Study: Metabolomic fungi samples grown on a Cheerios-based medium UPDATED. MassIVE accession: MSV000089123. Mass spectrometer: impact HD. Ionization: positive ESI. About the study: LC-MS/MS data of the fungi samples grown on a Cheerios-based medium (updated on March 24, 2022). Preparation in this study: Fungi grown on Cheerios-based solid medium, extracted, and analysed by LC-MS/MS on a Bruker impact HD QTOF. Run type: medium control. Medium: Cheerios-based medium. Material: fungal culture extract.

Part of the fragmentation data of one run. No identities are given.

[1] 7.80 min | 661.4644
• 207.0654 → 8
• 225.0765 → 35
• 226.0800 → 5
• 489.3193 → 13
• 549.3398 → 11
• 601.4456 → 20
• 602.4481 → 7
• 658.5017 → 13
• 659.5062 → 8
• 661.4647 → 100

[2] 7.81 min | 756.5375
• 123.0411 → 3
• 274.1453 → 3
• 302.1376 → 4
• 320.1499 → 18
• 321.1532 → 4
• 584.3939 → 7
• 644.4162 → 6
• 696.5171 → 10
• 697.5219 → 4
• 756.5385 → 100

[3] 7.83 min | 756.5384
• 256.1337 → 4
• 274.1451 → 3
• 302.1397 → 3
• 320.1497 → 17
• 321.1534 → 5
• 584.3916 → 7
• 644.4129 → 7
• 696.5175 → 10
• 697.5191 → 5
• 756.5379 → 100

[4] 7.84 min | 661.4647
• 123.0413 → 11
• 197.0781 → 9
• 207.0650 → 11
• 225.0760 → 47
• 329.1585 → 8
• 549.3400 → 15
• 601.4429 → 13
• 658.5016 → 24
• 659.5081 → 14
• 661.4658 → 100

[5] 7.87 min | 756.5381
• 123.0423 → 7
• 137.0580 → 4
• 181.0864 → 4
• 274.1433 → 4
• 320.1514 → 6
• 472.2650 → 4
• 584.3948 → 6
• 644.4132 → 8
• 696.5159 → 9
• 756.5386 → 100

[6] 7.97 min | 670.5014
• 123.0414 → 15
• 197.0778 → 8
• 209.0793 → 10
• 237.1095 → 11
• 295.1482 → 9
• 329.1564 → 10
• 446.2500 → 9
• 558.3773 → 28
• 559.3757 → 8
• 670.5024 → 100

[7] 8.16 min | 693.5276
• 123.0416 → 5
• 137.0586 → 6
• 181.0848 → 8
• 253.1093 → 3
• 255.1216 → 8
• 329.1574 → 5
• 385.1862 → 6
• 387.1992 → 4
• 411.2703 → 4
• 693.5285 → 100

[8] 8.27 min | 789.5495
• 123.0431 → 7
• 255.1210 → 4
• 279.0876 → 10
• 297.0986 → 8
• 677.4278 → 4
• 729.5311 → 11
• 730.5339 → 5
• 786.5837 → 13
• 787.5918 → 6
• 789.5496 → 100

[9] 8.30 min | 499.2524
• 123.0422 → 100
• 137.0583 → 56
• 163.0748 → 37
• 179.0692 → 35
• 181.0839 → 80
• 195.0994 → 44
• 223.0955 → 37
• 237.1154 → 38
• 255.1223 → 43
• 295.1544 → 47

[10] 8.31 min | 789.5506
• 197.0781 → 5
• 237.1097 → 5
• 255.1222 → 5
• 279.0875 → 18
• 297.0982 → 10
• 617.4044 → 6
• 729.5311 → 11
• 786.5872 → 10
• 787.5917 → 8
• 789.5507 → 100

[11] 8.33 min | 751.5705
• 123.0420 → 4
• 195.0988 → 2
• 197.0774 → 2
• 209.0811 → 2
• 237.1087 → 2
• 267.1233 → 2
• 329.1577 → 2
• 387.1985 → 2
• 469.3163 → 2
• 751.5701 → 100

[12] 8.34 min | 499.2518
• 123.0425 → 100
• 137.0585 → 60
• 181.0844 → 98
• 193.0847 → 39
• 195.1029 → 44
• 197.0819 → 52
• 209.0808 → 36
• 237.1115 → 60
• 251.1272 → 41
• 255.1219 → 50

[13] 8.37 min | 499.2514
• 121.0625 → 56
• 123.0417 → 100
• 137.0584 → 92
• 181.0847 → 92
• 193.0852 → 49
• 195.1001 → 68
• 209.0798 → 73
• 237.1113 → 84
• 251.1270 → 50
• 255.1188 → 72

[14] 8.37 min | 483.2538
• 122.0964 → 26
• 123.0422 → 100
• 137.0585 → 26
• 179.0688 → 36
• 181.0839 → 72
• 193.0848 → 40
• 195.1000 → 60
• 209.0802 → 37
• 223.0938 → 36
• 237.1097 → 68

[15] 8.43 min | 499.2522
• 123.0428 → 100
• 137.0583 → 69
• 181.0843 → 81
• 193.0836 → 44
• 195.1002 → 54
• 197.0808 → 37
• 237.1109 → 41
• 251.1244 → 36
• 255.1213 → 46
• 497.2348 → 41

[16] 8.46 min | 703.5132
• 123.0423 → 6
• 181.0847 → 4
• 195.1003 → 4
• 197.0802 → 4
• 255.1205 → 7
• 329.1565 → 4
• 385.1837 → 5
• 591.3887 → 15
• 592.3903 → 6
• 703.5123 → 100

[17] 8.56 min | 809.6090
• 123.0418 → 4
• 137.0575 → 4
• 195.1007 → 3
• 209.0763 → 3
• 223.0943 → 3
• 237.1101 → 3
• 251.1260 → 3
• 255.1185 → 4
• 527.3572 → 3
• 809.6094 → 100

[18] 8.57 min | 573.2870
• 123.0419 → 100
• 137.0580 → 72
• 181.0842 → 86
• 195.0990 → 37
• 197.0819 → 49
• 209.0790 → 39
• 237.1119 → 65
• 255.1201 → 78
• 313.1636 → 43
• 329.1587 → 56

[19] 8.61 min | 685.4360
• 685.4357 → 100

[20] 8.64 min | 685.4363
• 685.4361 → 100

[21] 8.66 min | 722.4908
• 495.2659 → 9
• 551.3287 → 12
• 607.3916 → 9
• 608.3934 → 4
• 663.4536 → 5
• 685.4359 → 100
• 686.4406 → 20

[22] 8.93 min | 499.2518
• 123.0423 → 100
• 137.0573 → 32
• 181.0849 → 41
• 195.1001 → 47
• 197.0792 → 33
• 209.0799 → 50
• 223.0975 → 32
• 237.1114 → 69
• 251.1312 → 33
• 255.1215 → 36

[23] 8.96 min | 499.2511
• 121.0637 → 33
• 123.0426 → 100
• 137.0580 → 52
• 181.0836 → 38
• 195.0982 → 49
• 209.0799 → 34
• 223.0963 → 30
• 237.1098 → 59
• 255.1204 → 42
• 295.1512 → 40

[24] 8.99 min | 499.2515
• 123.0431 → 100
• 137.0587 → 49
• 181.0845 → 85
• 197.0802 → 27
• 209.0816 → 35
• 237.1116 → 39
• 255.1199 → 52
• 267.1204 → 37
• 295.1535 → 34
• 497.2737 → 36

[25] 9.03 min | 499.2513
• 123.0419 → 100
• 137.0583 → 66
• 179.0676 → 41
• 181.0849 → 91
• 195.0992 → 49
• 197.0796 → 37
• 209.0787 → 41
• 237.1094 → 51
• 255.1219 → 52
• 295.1534 → 49

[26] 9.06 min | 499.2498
• 123.0422 → 100
• 137.0577 → 57
• 181.0847 → 99
• 195.1001 → 59
• 197.0787 → 61
• 209.0788 → 76
• 235.1336 → 56
• 251.1257 → 41
• 253.1052 → 50
• 255.1217 → 45

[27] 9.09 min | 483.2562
• 121.0629 → 32
• 123.0420 → 100
• 137.0578 → 28
• 181.0841 → 62
• 195.1008 → 29
• 223.0921 → 28
• 237.1108 → 64
• 251.1257 → 32
• 295.1512 → 33
• 481.2452 → 27

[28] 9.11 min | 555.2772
• 123.0420 → 76
• 137.0583 → 57
• 181.0851 → 100
• 195.0989 → 55
• 197.0788 → 35
• 209.0781 → 39
• 223.0944 → 38
• 237.1085 → 54
• 253.1052 → 33
• 295.1534 → 38

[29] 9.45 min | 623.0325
• 331.9537 → 8
• 393.9758 → 11
• 415.9702 → 16
• 455.9883 → 16
• 475.9923 → 22
• 477.9913 → 29
• 540.0055 → 83
• 541.0120 → 9
• 558.0177 → 25
• 623.0331 → 100

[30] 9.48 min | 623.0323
• 331.9584 → 10
• 393.9685 → 14
• 415.9694 → 10
• 455.9908 → 19
• 475.9934 → 18
• 477.9908 → 33
• 540.0085 → 95
• 541.0084 → 15
• 558.0183 → 25
• 623.0309 → 100

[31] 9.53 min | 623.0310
• 393.9716 → 20
• 413.9785 → 14
• 415.9740 → 9
• 455.9843 → 12
• 475.9914 → 15
• 477.9905 → 37
• 540.0051 → 85
• 541.0057 → 7
• 558.0155 → 28
• 623.0325 → 100
